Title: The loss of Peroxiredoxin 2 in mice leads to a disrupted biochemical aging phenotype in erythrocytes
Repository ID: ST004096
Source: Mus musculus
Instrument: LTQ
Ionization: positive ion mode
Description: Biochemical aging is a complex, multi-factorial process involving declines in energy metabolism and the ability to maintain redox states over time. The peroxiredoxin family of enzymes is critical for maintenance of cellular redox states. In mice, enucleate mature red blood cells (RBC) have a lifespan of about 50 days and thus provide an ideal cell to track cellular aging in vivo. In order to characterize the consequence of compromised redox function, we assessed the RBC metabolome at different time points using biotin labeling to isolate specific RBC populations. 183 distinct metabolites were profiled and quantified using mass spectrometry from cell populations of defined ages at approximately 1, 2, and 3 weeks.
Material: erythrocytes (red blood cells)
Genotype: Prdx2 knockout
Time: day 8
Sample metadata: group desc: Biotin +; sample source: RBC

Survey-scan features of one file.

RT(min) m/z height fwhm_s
4.78 542.4 9.0e4 3
4.79 655.8 2.9e5 2
4.79 647.1 2.3e5 2
4.79 656.8 2.3e5 2
4.79 826.3 1.5e5 3
4.79 652.4 1.3e5 2
4.79 550.4 1.2e5 2
4.79 816.5 9.1e4 2
4.79 171.2 9.0e4 2
4.79 650.9 9.0e4 2
4.79 654.3 8.5e4 2
4.79 158.2 7.5e4 2
4.79 664.7 4.0e5 2
4.79 565.1 2.4e5 2
4.79 666.6 1.7e5 2
4.79 557.7 1.6e5 2
4.79 556.9 1.6e5 2
4.79 661.3 1.5e5 2
4.79 670.1 1.2e5 2
4.80 571.7 4.7e5 2
4.80 673.5 3.9e5 1
4.80 682.4 3.3e5 2
4.80 564.3 2.7e5 1
4.80 848.2 2.1e5 2
4.80 675.5 1.7e5 2
4.80 837.3 1.6e5 2
4.80 672.0 1.0e5 2
4.80 568.9 8.5e4 2
4.80 668.6 7.9e4 2
4.80 679.4 7.3e4 3
4.80 663.3 7.2e4 2
4.81 579.0 4.2e5 2
4.81 691.1 3.6e5 2
4.81 579.9 3.0e5 2
4.81 692.0 2.9e5 2
4.81 687.5 1.2e5 2
4.81 686.1 1.2e5 2
4.81 689.6 1.1e5 3
4.81 244.1 1.1e5 2
4.81 256.0 1.1e5 4
4.81 859.1 1.1e5 2
4.81 860.6 9.9e4 2
4.81 680.8 9.7e4 2
4.81 575.1 7.9e4 3
4.81 679.6 7.8e4 3
4.81 677.4 7.6e4 2
4.81 616.2 5.5e6 2
4.81 614.2 5.1e5 2
4.81 701.9 3.1e5 2
4.81 586.4 3.0e5 2
4.81 700.9 2.9e5 2
4.81 646.1 2.4e5 4
4.81 684.0 2.4e5 2
4.81 870.4 1.3e5 2
4.81 693.8 1.3e5 2
4.81 583.9 1.1e5 2
4.81 590.9 1.1e5 3
4.81 694.8 1.0e5 2
4.81 698.5 9.5e4 2
4.81 706.2 8.6e4 2
4.81 881.3 8.1e4 2
4.82 601.1 3.9e5 2
4.82 717.4 3.7e5 1
4.82 718.4 3.5e5 2
4.82 708.6 3.3e5 2
4.82 593.6 3.1e5 2
4.82 601.8 3.0e5 2
4.82 710.5 2.6e5 2
4.82 594.4 2.4e5 3
4.82 602.9 2.3e5 2
4.82 595.2 1.9e5 2
4.82 714.0 1.6e5 2
4.82 646.7 1.4e5 3
4.82 598.2 1.3e5 2
4.82 715.8 1.2e5 3
4.82 707.2 9.9e4 2
4.82 703.5 9.5e4 2
4.82 713.2 8.9e4 2
4.82 903.9 8.9e4 2
4.82 591.5 8.4e4 2
4.82 592.5 7.3e4 2
4.83 608.3 3.5e5 2
4.83 726.3 3.4e5 2
4.83 735.1 3.3e5 2
4.83 609.1 3.1e5 2
4.83 736.0 2.9e5 2
4.83 610.0 2.3e5 2
4.83 605.5 1.4e5 2
4.83 731.6 1.2e5 2
4.83 722.8 1.1e5 2
4.83 724.5 1.1e5 2
4.83 729.0 1.1e5 2
4.83 448.1 1.0e5 2
4.83 904.9 9.9e4 2
4.83 607.2 7.6e4 2
4.83 744.0 3.3e5 2
4.83 744.9 2.5e5 2
4.83 624.5 2.4e5 2
4.83 632.2 2.1e5 3
4.83 745.9 2.0e5 2
4.83 620.5 1.9e5 2
4.83 627.6 1.6e5 2
4.83 749.4 1.5e5 2
4.83 611.5 1.3e5 2
4.83 742.2 1.0e5 2
4.83 936.3 8.6e4 2
4.83 741.2 6.9e4 2
4.84 630.4 4.6e5 2
4.84 637.6 4.2e5 2
4.84 638.4 3.6e5 4
4.84 631.7 3.3e5 2
4.84 771.1 2.6e5 1
4.84 753.6 2.2e5 2
4.84 761.4 2.0e5 2
4.84 762.8 1.5e5 2
4.84 763.5 1.3e5 2
4.84 634.6 1.3e5 2
4.84 766.8 9.7e4 2
4.84 642.7 9.0e4 3
4.84 636.5 8.8e4 2
4.84 228.2 8.6e4 2
4.84 626.2 8.2e4 2
4.84 550.9 7.6e4 2
4.85 652.4 5.1e5 2
4.85 645.0 4.2e5 2
4.85 779.1 3.1e5 2
4.85 770.3 2.8e5 2
4.85 787.9 2.6e5 1
4.85 555.5 1.2e5 1
4.85 758.0 1.0e5 2
4.85 649.6 1.0e5 3
4.85 642.1 9.0e4 3
4.85 651.3 7.0e4 2
4.85 659.7 2.8e5 2
4.85 674.3 2.5e5 2
4.85 805.6 1.6e5 1
4.85 796.7 1.4e5 2
4.85 682.1 1.3e5 2
4.85 683.0 1.3e5 2
4.85 676.1 1.2e5 2
4.85 797.6 1.2e5 2
4.85 658.2 1.0e5 3
4.85 798.6 9.7e4 1
4.85 671.4 7.4e4 2
4.85 807.3 6.9e4 2
4.86 667.2 2.0e5 2
4.86 681.7 1.8e5 2
4.86 594.0 1.8e5 2
4.86 580.8 1.7e5 2
4.86 588.1 1.7e5 2
4.86 696.4 1.5e5 1
4.86 576.1 1.2e5 5
4.86 586.9 1.1e5 2
4.86 815.2 9.9e4 2
4.86 690.6 9.4e4 3
4.86 606.3 9.3e4 5
4.86 810.7 9.2e4 2
4.86 814.3 9.1e4 3
4.86 816.2 9.0e4 2
4.86 679.1 8.4e4 2
4.86 593.1 8.3e4 2
4.86 823.3 7.5e4 2
4.86 568.6 7.3e4 3
4.86 832.0 7.1e4 4
4.87 290.3 2.0e5 2
4.87 599.6 1.6e5 3
4.87 697.5 1.5e5 2
4.87 689.1 1.2e5 2
4.87 600.3 1.2e5 3
4.87 700.9 8.5e4 2
4.87 686.1 8.0e4 2
4.87 712.5 9.8e4 3
4.87 719.0 9.7e4 2
4.87 726.3 7.7e4 2
4.89 186.3 9.0e5 2
4.90 417.3 9.3e4 14
4.90 418.2 8.8e4 1
4.92 225.2 1.4e5 2
4.92 403.8 7.3e4 2
4.93 344.3 2.3e5 2
4.93 288.3 8.5e4 2
4.94 332.0 1.5e5 2
4.94 333.1 9.2e4 2
4.94 542.2 7.3e4 2
4.94 547.3 7.3e4 3
4.95 377.3 1.0e5 2
4.96 347.0 1.9e5 2
4.96 346.0 1.1e5 2
4.97 345.1 7.3e4 2
5.01 311.2 7.6e4 2
5.02 463.8 7.1e4 2
5.03 332.3 9.9e4 2
5.04 248.0 1.7e5 2
5.04 231.2 1.0e5 4
5.04 253.2 7.9e4 2
5.05 292.0 4.6e5 2
5.05 297.2 2.2e5 2
5.05 372.3 1.4e5 2
5.05 326.4 9.3e4 2
5.05 375.3 8.7e4 2
5.06 300.1 7.5e5 2
5.07 232.0 3.3e5 2
5.07 269.2 1.8e5 2
5.07 263.9 1.6e5 2
5.07 215.2 1.2e5 2
5.07 398.3 7.4e4 2
5.07 102.2 2.8e5 117
5.07 237.2 7.1e4 3
5.08 302.3 1.2e6 2
5.08 448.3 1.0e5 1
5.08 412.2 7.0e4 3
5.08 291.3 7.0e4 2
5.09 424.4 2.0e5 2
5.09 254.1 9.8e4 2
5.09 754.6 8.9e4 3
5.10 432.0 7.5e6 2
5.10 437.2 9.6e5 2
5.10 845.8 8.4e5 1
5.10 474.0 5.3e5 2
5.10 851.9 2.7e5 1
5.10 446.1 1.5e5 2
5.10 847.7 1.4e5 1
5.10 784.6 1.3e5 2
5.10 149.2 1.2e5 2
5.10 786.6 8.5e4 3
5.10 854.3 6.9e4 3
5.11 400.4 1.8e6 1
5.11 813.9 2.4e5 2
5.11 650.6 9.2e4 2
5.12 426.4 8.1e5 2
5.12 417.0 4.2e5 1
5.12 418.0 2.6e5 2
5.12 415.3 1.2e5 3
5.12 422.3 9.6e4 2
5.12 440.3 9.3e4 2
5.12 421.2 9.1e4 2
5.12 423.3 7.9e4 2
5.12 399.3 7.8e4 3
5.12 330.1 7.8e4 3
5.12 420.1 9.3e4 4
5.14 262.0 3.8e6 1
5.14 245.1 1.5e6 1
5.14 267.2 9.5e5 2
5.14 394.5 1.1e5 12
5.14 684.9 9.6e4 2
5.15 362.1 1.2e5 2
5.15 367.3 9.5e4 2
5.15 510.9 8.1e4 2
5.15 216.1 7.6e4 3
5.15 403.9 9.3e4 2
5.15 387.2 7.3e4 2
5.16 428.4 6.0e5 1
5.16 277.2 2.3e5 2
5.17 246.0 4.6e6 2
5.17 277.9 3.1e6 2
5.17 229.1 1.3e6 2
5.17 283.2 1.2e6 2
5.17 251.2 3.2e5 2
5.17 542.2 9.7e4 2
5.17 260.0 9.4e4 3
5.17 468.4 7.7e4 2
5.17 762.3 3.6e5 2
5.18 398.3 9.2e4 2
5.18 354.2 1.4e7 2
5.18 359.3 5.3e6 2
5.18 336.8 7.6e5 2
5.18 794.3 9.6e4 3
5.18 368.3 7.1e4 6
5.18 477.4 6.9e4 2
5.19 732.3 2.7e5 2
5.19 384.2 2.5e5 2
5.19 336.4 2.3e5 3
5.19 389.3 1.8e5 2
5.20 324.3 2.6e7 2
5.20 346.3 3.1e6 2
5.20 670.2 6.9e5 2
5.20 376.4 2.4e5 2
5.20 378.7 1.0e5 1
5.20 375.3 1.0e5 2
5.20 340.6 8.5e4 2
5.20 836.3 7.6e4 3
5.20 323.5 3.0e6 2
5.20 647.0 2.3e6 1
5.20 668.3 4.5e5 2
5.20 345.5 3.7e5 2
5.20 377.2 3.1e5 3
5.20 322.5 3.1e5 2
5.20 777.4 1.0e5 3
5.20 417.3 9.6e4 14
5.20 321.4 9.5e4 2
5.20 437.3 7.7e4 2
5.21 746.3 1.5e6 2
5.21 669.3 4.5e5 2
5.21 383.1 1.3e5 2
5.22 778.0 2.4e5 2
5.22 768.3 1.1e5 2
5.22 276.0 1.4e5 2
5.22 790.3 8.7e4 3
5.22 320.2 7.9e4 3
5.23 426.2 1.1e5 2
5.23 418.5 7.9e4 2
5.23 792.3 7.6e4 6
5.24 760.4 2.1e5 2
5.24 358.1 8.5e4 2
5.24 260.1 3.7e5 2
5.24 297.2 1.5e5 2
5.24 243.2 1.3e5 2
5.24 367.3 1.2e5 2
5.24 660.3 1.1e5 2
5.24 601.3 9.7e4 2
5.24 362.1 9.7e4 3
5.24 258.1 8.5e4 2
5.24 291.4 7.7e4 2
5.24 259.2 7.5e4 5
5.24 477.4 6.9e4 6
5.26 445.3 8.4e4 13
5.26 546.2 7.9e4 2
5.26 774.4 2.8e5 2
5.26 423.2 1.3e5 4
5.26 858.4 1.0e5 5
5.27 441.3 2.8e5 7
5.27 863.1 8.5e4 3
5.27 272.1 7.3e4 5
5.28 329.9 7.0e5 1
5.28 322.3 2.6e5 2
5.28 313.0 1.9e5 2
5.28 335.2 1.9e5 2
5.28 646.6 1.8e5 1
5.28 854.7 9.8e4 3
5.28 419.0 1.1e6 5
5.28 434.4 1.5e5 6
5.28 752.8 1.5e5 2
5.29 859.0 4.1e5 4
5.29 477.9 2.2e5 5
5.29 290.1 1.5e5 2
5.29 852.5 9.8e4 4
5.29 450.1 8.9e4 5
5.30 279.0 8.7e5 1
5.30 435.6 3.2e5 4
5.30 301.2 1.9e5 1
5.30 853.2 1.8e5 4
5.30 338.1 1.6e5 1
5.30 295.3 1.0e5 2
5.31 274.1 6.8e5 2
5.31 257.1 2.8e5 2
5.31 311.3 2.3e5 2
5.31 399.2 1.9e5 2
5.31 386.1 1.1e5 3
5.31 421.2 8.5e4 5
5.32 273.3 1.1e5 3
5.32 200.2 1.0e5 2
5.35 400.1 5.3e5 2
5.35 405.3 1.8e5 2
5.35 376.1 1.6e5 2
5.35 381.3 8.8e4 4
5.36 290.1 1.9e5 2
5.36 198.1 1.1e5 15
5.36 410.3 9.3e4 3
5.36 396.1 6.3e5 3
5.36 401.3 2.8e5 4
5.36 550.7 1.7e5 1
5.37 344.2 7.9e4 3
5.38 304.0 2.6e5 1
5.38 380.1 1.6e5 2
5.38 811.4 9.2e4 15
5.38 288.1 9.1e4 3
5.38 302.2 8.6e4 2
5.38 385.4 8.2e4 7
5.38 782.4 3.5e5 6
5.38 520.2 2.7e5 2
5.38 394.5 1.0e5 3
5.39 804.5 1.6e5 6
5.40 414.2 8.7e4 3
5.40 214.3 3.8e5 2
5.40 199.0 1.1e5 21
5.40 348.2 7.5e4 2
5.42 472.1 5.5e5 2
5.42 477.4 1.6e5 2
5.42 400.1 1.1e5 2
5.42 430.4 9.3e4 5
5.42 380.2 3.6e5 2
5.42 812.4 8.8e4 9
5.43 526.2 2.0e6 1
5.43 548.3 2.5e5 1
5.43 568.4 1.1e5 2
5.43 444.2 8.2e4 3
5.43 398.1 7.0e4 2
5.43 544.3 3.8e5 2
5.43 525.5 2.3e5 3
5.43 470.2 2.3e5 2
5.43 566.3 8.4e4 2
5.43 438.3 8.3e4 2
5.44 502.2 2.9e6 2
5.44 524.3 3.6e5 2
5.45 520.3 6.6e5 2
5.45 542.3 1.8e5 2
5.45 426.1 4.2e5 3
5.45 478.1 2.6e5 2
5.45 431.3 1.3e5 3
5.45 468.1 8.2e4 5
